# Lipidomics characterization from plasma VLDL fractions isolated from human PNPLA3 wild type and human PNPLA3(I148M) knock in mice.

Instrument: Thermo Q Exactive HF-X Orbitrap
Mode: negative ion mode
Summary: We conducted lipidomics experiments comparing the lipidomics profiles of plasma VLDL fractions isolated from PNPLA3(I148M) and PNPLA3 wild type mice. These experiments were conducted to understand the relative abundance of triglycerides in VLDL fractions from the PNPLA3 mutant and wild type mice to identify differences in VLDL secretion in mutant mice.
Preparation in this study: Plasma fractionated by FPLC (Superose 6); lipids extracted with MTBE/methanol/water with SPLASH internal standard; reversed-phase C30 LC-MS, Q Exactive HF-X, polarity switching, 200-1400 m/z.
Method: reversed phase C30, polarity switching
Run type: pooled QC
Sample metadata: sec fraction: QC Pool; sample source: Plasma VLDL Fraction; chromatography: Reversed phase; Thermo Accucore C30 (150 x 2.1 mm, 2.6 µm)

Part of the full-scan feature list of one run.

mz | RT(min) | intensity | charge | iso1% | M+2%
886.577 | 12.81 | 9.5e4 | - | - | -
742.539 | 12.81 | 2.9e5 | 1 | 42 | -
343.124 | 12.81 | 1.8e5 | - | - | -
688.958 | 12.81 | 1.7e5 | - | - | -
474.933 | 12.81 | 9.2e4 | - | - | -
239.059 | 12.82 | 2.5e5 | - | - | -
200.646 | 12.82 | 2.0e5 | - | - | -
458.895 | 12.82 | 1.7e5 | - | - | -
574.819 | 12.82 | 1.1e5 | - | - | -
794.534 | 12.82 | 9.9e4 | - | - | -
813.599 | 12.83 | 2.5e5 | - | - | -
604.852 | 12.83 | 2.2e5 | - | - | -
555.499 | 12.83 | 2.0e5 | - | - | -
916.541 | 12.83 | 2.0e5 | 1 | 51 | -
472.936 | 12.83 | 1.7e5 | - | - | -
244.055 | 12.83 | 1.6e5 | - | - | -
200.891 | 12.83 | 1.5e5 | - | - | -
369.103 | 12.83 | 1.5e5 | - | - | -
249.964 | 12.83 | 1.4e5 | - | - | -
455.151 | 12.83 | 1.3e5 | - | - | -
414.125 | 12.83 | 1.2e5 | - | - | -
584.841 | 12.83 | 9.8e4 | - | - | -
844.948 | 12.83 | 9.1e4 | - | - | -
538.926 | 12.83 | 2.0e5 | - | - | -
355.087 | 12.83 | 1.4e5 | - | - | -
386.130 | 12.83 | 9.5e4 | - | - | -
265.071 | 12.84 | 3.2e5 | - | - | -
885.574 | 12.84 | 1.5e5 | - | - | -
932.519 | 12.84 | 1.5e5 | 1 | 49 | -
367.135 | 12.84 | 1.4e5 | - | - | -
1006.523 | 12.84 | 1.4e5 | - | - | -
909.551 | 12.84 | 1.3e5 | - | - | -
480.960 | 12.84 | 1.0e5 | - | - | -
485.162 | 12.84 | 9.1e4 | - | - | -
225.083 | 12.85 | 1.0e5 | - | - | -
794.952 | 12.86 | 2.4e5 | - | - | -
443.151 | 12.86 | 1.4e5 | - | - | -
552.942 | 12.86 | 1.1e5 | - | - | -
299.919 | 12.86 | 9.9e4 | - | - | -
503.907 | 12.86 | 9.2e4 | - | - | -
372.114 | 12.88 | 1.7e5 | - | - | -
300.081 | 12.88 | 1.1e5 | - | - | -
248.936 | 12.89 | 1.6e5 | - | - | -
226.965 | 12.89 | 1.0e5 | - | - | -
739.513 | 12.91 | 2.4e5 | - | - | -
896.565 | 12.92 | 1.8e5 | - | - | -
834.567 | 12.92 | 9.4e4 | - | - | -
248.937 | 12.93 | 1.3e5 | - | - | -
860.591 | 12.93 | 1.0e5 | - | - | -
225.077 | 12.93 | 9.7e4 | - | - | -
413.091 | 12.93 | 9.9e4 | - | - | -
878.593 | 12.93 | 9.5e4 | - | - | -
342.053 | 12.95 | 9.0e4 | - | - | -
764.525 | 12.99 | 3.9e5 | 1 | 49 | -
248.826 | 12.99 | 9.4e4 | - | - | -
249.014 | 13.00 | 9.0e4 | - | - | -
294.950 | 13.01 | 2.9e5 | - | - | -
249.002 | 13.01 | 3.3e5 | - | - | -
375.098 | 13.01 | 1.5e5 | - | - | -
248.730 | 13.02 | 2.5e5 | - | - | -
257.939 | 13.03 | 2.7e5 | - | - | -
361.082 | 13.03 | 1.8e5 | - | - | -
210.916 | 13.03 | 1.7e5 | - | - | -
249.213 | 13.03 | 1.6e5 | - | - | -
668.851 | 13.03 | 1.3e5 | - | - | -
226.911 | 13.04 | 1.1e5 | - | - | -
280.899 | 13.04 | 1.0e5 | - | - | -
229.905 | 13.04 | 2.5e5 | - | - | -
843.594 | 13.04 | 1.9e5 | - | - | -
384.936 | 13.05 | 3.9e5 | - | - | -
864.580 | 13.05 | 1.8e5 | - | - | -
249.052 | 13.05 | 1.7e5 | - | - | -
630.896 | 13.05 | 1.2e5 | 1 | 42 | -
214.909 | 13.05 | 9.5e4 | - | - | -
258.900 | 13.05 | 9.2e4 | - | - | -
844.596 | 13.06 | 1.2e5 | - | - | -
248.778 | 13.06 | 1.4e5 | - | - | -
213.910 | 13.07 | 3.3e5 | - | - | -
346.872 | 13.07 | 2.3e5 | - | - | -
249.172 | 13.07 | 2.1e5 | - | - | -
249.120 | 13.07 | 9.7e4 | - | - | -
303.914 | 13.07 | 9.5e4 | - | - | -
249.214 | 13.08 | 1.8e5 | - | - | -
316.948 | 13.08 | 1.3e5 | - | - | -
244.901 | 13.09 | 9.1e4 | - | - | -
715.513 | 13.09 | 1.3e5 | - | - | -
249.964 | 13.10 | 1.7e5 | - | - | -
714.509 | 13.11 | 2.9e5 | - | - | -
582.912 | 13.12 | 1.1e5 | - | - | -
443.151 | 13.14 | 1.7e5 | - | - | -
608.846 | 13.14 | 1.6e5 | - | - | -
552.943 | 13.14 | 1.3e5 | - | - | -
367.135 | 13.14 | 1.2e5 | - | - | -
624.859 | 13.14 | 9.9e4 | - | - | -
788.580 | 13.14 | 9.3e4 | - | - | -
472.936 | 13.15 | 1.6e5 | - | - | -
466.945 | 13.16 | 1.4e5 | - | - | -
933.581 | 13.16 | 3.2e5 | 1 | 52 | -
456.898 | 13.16 | 1.6e5 | - | - | -
738.588 | 13.16 | 1.3e5 | - | - | -
